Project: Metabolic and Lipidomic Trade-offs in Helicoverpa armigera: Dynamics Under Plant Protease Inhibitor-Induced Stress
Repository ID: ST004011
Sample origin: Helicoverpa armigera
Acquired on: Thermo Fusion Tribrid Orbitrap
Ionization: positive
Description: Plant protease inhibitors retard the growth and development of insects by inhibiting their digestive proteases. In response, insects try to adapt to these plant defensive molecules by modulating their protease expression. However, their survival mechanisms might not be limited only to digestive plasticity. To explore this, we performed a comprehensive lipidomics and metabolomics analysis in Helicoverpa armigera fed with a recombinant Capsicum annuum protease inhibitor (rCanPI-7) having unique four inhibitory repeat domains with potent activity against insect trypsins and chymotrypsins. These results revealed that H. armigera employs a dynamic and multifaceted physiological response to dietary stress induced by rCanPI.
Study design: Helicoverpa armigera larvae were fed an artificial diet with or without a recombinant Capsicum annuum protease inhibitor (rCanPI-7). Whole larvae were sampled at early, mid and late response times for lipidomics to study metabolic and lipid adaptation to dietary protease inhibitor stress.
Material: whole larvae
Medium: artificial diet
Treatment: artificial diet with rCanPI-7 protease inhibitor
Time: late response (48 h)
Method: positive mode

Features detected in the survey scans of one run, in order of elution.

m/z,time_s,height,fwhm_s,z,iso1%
212.9463,911,2.7e5,17,-,-
876.7233,913,9.9e5,15,-,-
954.8495,913,9.6e5,20,1,68
225.9567,913,2.3e5,15,-,-
1014.8833,916,4.2e5,7,-,-
1002.9070,916,3.8e5,12,-,-
876.7083,918,6.9e5,10,-,-
896.7737,918,4.8e5,37,-,-
895.7747,918,4.3e5,8,-,-
949.7453,919,4.4e5,14,-,-
339.3452,923,2.1e5,138,-,-
219.7026,924,3.8e5,21,-,-
905.7674,924,3.3e5,10,-,-
219.7059,924,2.9e5,16,-,-
950.7474,924,2.6e5,21,-,-
579.5358,924,2.5e5,14,-,-
226.4576,924,2.4e5,14,-,-
967.8541,924,2.0e5,16,-,-
854.8105,926,1.1e6,14,1,33
885.7795,926,9.9e5,25,-,-
605.5510,926,7.2e5,12,1,48
905.7829,926,4.8e5,14,-,-
226.2066,926,3.4e5,12,-,-
968.8637,926,3.2e5,12,-,-
226.2100,926,2.6e5,14,-,-
219.9536,926,2.5e5,14,-,-
219.9566,926,2.1e5,14,-,-
886.5962,926,1.8e5,16,-,-
904.7653,928,3.4e5,16,-,-
977.7771,928,3.1e5,14,-,-
897.7318,928,2.2e5,19,-,-
952.7639,928,1.9e5,17,-,-
1154.0143,928,1.9e5,14,-,-
886.8237,929,8.3e5,14,1,53
982.8829,929,5.3e5,19,1,90
879.7690,929,5.0e5,14,-,-
428.3850,929,1.5e5,128,-,-
935.8044,931,1.0e6,29,1,61
877.7665,931,6.5e5,5,-,-
904.7800,931,6.4e5,10,-,-
899.7481,931,1.7e5,7,-,-
1014.8819,931,1.4e5,12,-,-
1179.0273,933,3.1e5,12,-,-
913.8401,933,3.0e5,11,-,-
912.8387,933,2.5e5,12,-,-
921.7908,933,2.2e5,9,-,-
868.8256,933,1.8e5,9,-,-
869.7589,933,1.8e5,11,-,-
526.4320,933,1.1e5,134,-,-
311.2217,933,9.1e4,11,-,-
1087.0018,935,2.8e5,10,1,70
951.7591,935,2.6e5,17,-,-
922.8630,935,1.9e5,7,-,-
949.8195,935,1.7e5,9,-,-
570.4583,935,8.9e4,138,-,-
888.8394,936,7.6e5,20,-,-
923.8055,936,5.9e5,22,1,79
897.7908,936,3.7e5,14,-,-
961.8217,936,2.9e5,29,1,86
950.8249,936,1.7e5,7,-,-
842.6645,936,1.3e5,33,-,-
934.7938,936,9.0e4,13,-,-
817.6525,936,7.4e4,17,-,-
1017.9008,936,7.1e4,13,-,-
338.3419,938,5.2e5,161,-,-
862.8241,938,2.2e5,18,1,65
1155.0271,938,2.1e5,17,1,81
1181.0425,938,2.0e5,17,1,86
856.8126,938,1.6e5,11,-,-
1101.0148,938,1.2e5,17,1,91
1003.7928,938,6.9e4,11,-,-
873.7064,938,6.2e4,20,-,-
424.3636,938,5.5e4,129,-,-
1005.8068,940,1.2e5,13,1,83
979.7911,940,1.2e5,11,1,84
899.7496,940,1.0e5,22,-,-
1076.0051,940,8.2e4,11,-,-
226.7139,940,7.9e4,11,-,-
226.7103,940,7.8e4,17,-,-
394.3531,940,6.5e4,13,-,-
906.8917,942,1.4e5,11,-,-
883.8424,942,1.2e5,13,-,-
1129.0115,942,1.1e5,13,1,91
959.8258,942,1.1e5,13,-,-
887.7911,942,9.4e4,18,-,-
959.9423,942,8.9e4,13,-,-
233.4653,942,6.5e4,11,-,-
239.9695,942,4.1e4,9,-,-
932.8092,944,3.0e5,13,-,-
1089.0165,944,2.7e5,13,1,60
1116.0359,944,1.0e5,9,-,-
932.7941,944,1.0e5,13,-,-
928.7828,944,1.0e5,17,-,-
233.2145,944,9.7e4,11,-,-
969.8684,944,8.1e4,15,-,-
937.8796,944,7.9e4,13,-,-
932.7787,944,7.2e4,13,-,-
858.6964,944,6.7e4,35,-,-
1093.9722,944,6.0e4,8,-,-
339.2896,944,5.0e4,70,-,-
735.7601,946,8.9e4,13,1,75
1115.0324,946,8.5e4,11,-,-
1044.9290,946,7.7e4,15,-,-
1096.9603,946,5.6e4,13,-,-
527.4353,946,5.4e4,28,-,-
1006.9384,946,4.9e4,13,-,-
1033.9576,946,4.9e4,11,-,-
1020.8950,946,4.8e4,15,-,-
239.7219,946,4.8e4,9,-,-
989.8520,948,7.3e5,15,1,68
914.8543,948,3.9e5,22,1,61
311.1855,948,1.0e5,127,-,-
963.8954,948,6.4e4,9,-,-
820.7405,948,4.8e4,52,-,-
832.8132,949,2.0e5,17,1,66
953.7954,949,1.8e5,17,1,91
850.8247,949,7.0e4,7,-,-
995.7803,949,6.3e4,13,-,-
599.8827,949,5.9e4,19,-,-
894.7992,949,4.8e4,13,-,-
951.8366,951,6.2e5,13,1,75
925.8214,951,6.2e5,13,1,64
927.7802,951,2.0e5,17,-,-
858.8290,951,1.8e5,13,1,54
1157.0418,951,1.5e5,18,1,84
896.8568,951,1.1e5,13,-,-
1015.8677,951,8.5e4,19,-,-
979.8130,951,8.3e4,17,1,74
1104.0359,951,7.4e4,9,-,-
977.8520,953,5.4e5,11,1,71
1003.8679,953,7.2e4,13,1,99
998.9125,955,6.4e5,13,1,78
1017.8832,955,3.5e5,20,1,74
1183.0555,955,9.8e4,28,1,80
1131.0266,955,9.0e4,13,1,92
864.8394,955,8.8e4,11,1,61
967.8112,955,5.3e4,13,1,86
371.3159,955,5.1e4,117,-,-
383.3311,955,4.3e4,134,-,-
890.8544,957,2.7e5,15,1,63
916.8708,957,2.7e5,18,1,63
1015.9357,957,2.3e5,15,1,30
438.3794,957,1.2e5,129,-,-
1024.9281,957,6.5e4,13,1,85
976.9102,957,6.2e4,19,-,-
895.8100,957,5.6e4,24,-,-
1159.0533,957,4.9e4,26,-,-
336.3263,957,4.3e4,103,-,-
759.6388,957,4.2e4,26,-,-
955.8116,959,2.0e5,18,1,63
1038.9457,959,1.6e5,17,1,86
1059.8558,959,7.4e4,11,1,62
276.1960,959,7.3e4,110,-,-
1033.8392,959,7.1e4,13,-,-
1072.9611,959,5.2e4,15,1,71
240.2223,959,4.8e4,15,-,-
267.2320,959,4.3e4,90,-,-
897.7744,962,1.4e5,79,-,-
960.8383,962,1.1e5,15,1,79
961.9578,962,8.9e4,11,-,-
1098.9749,962,6.9e4,15,1,61
385.3511,962,5.7e4,112,-,-
981.8267,964,2.2e5,20,1,70
512.4163,964,6.7e4,125,-,-
911.8748,964,5.6e4,13,-,-
922.8293,964,4.9e4,18,-,-
921.8257,964,4.8e4,26,-,-
732.6110,964,4.2e4,29,-,-
419.3160,964,4.1e4,90,-,-
860.8445,966,1.5e5,17,1,58
1007.8452,966,1.4e5,17,-,-
953.8524,968,6.2e5,13,1,68
969.8269,968,7.1e4,13,1,50
540.4478,968,5.9e4,123,-,-
1000.9279,970,9.8e5,13,1,82
979.8676,970,5.5e5,13,1,61
923.8848,970,4.2e5,13,1,36
927.8377,970,1.3e5,13,-,-
1185.0697,970,4.5e4,29,1,75
995.8433,970,4.1e4,13,-,-
664.4581,971,3.3e5,138,-,-
1026.9439,971,3.1e5,15,1,71
1005.8835,971,2.0e5,11,1,69
384.3475,971,2.0e5,140,-,-
377.3265,971,4.4e4,121,-,-
918.8843,973,7.0e4,26,1,87
884.7121,973,4.5e4,48,1,78
1127.0641,975,5.7e4,9,1,89
892.8690,975,5.1e4,18,-,-
1009.8579,977,1.3e5,18,1,71
1019.8990,979,3.2e5,22,1,69
983.8420,979,2.4e5,17,1,69
1066.9765,979,4.7e4,18,-,-
939.9069,979,4.1e4,9,-,-
1045.9154,981,1.1e5,20,1,67
962.9701,981,7.7e4,7,1,63
1040.9596,983,4.7e5,20,1,79
1067.9759,983,5.8e4,18,-,-
927.8139,983,5.1e4,61,-,-
279.0935,983,4.8e4,127,-,-
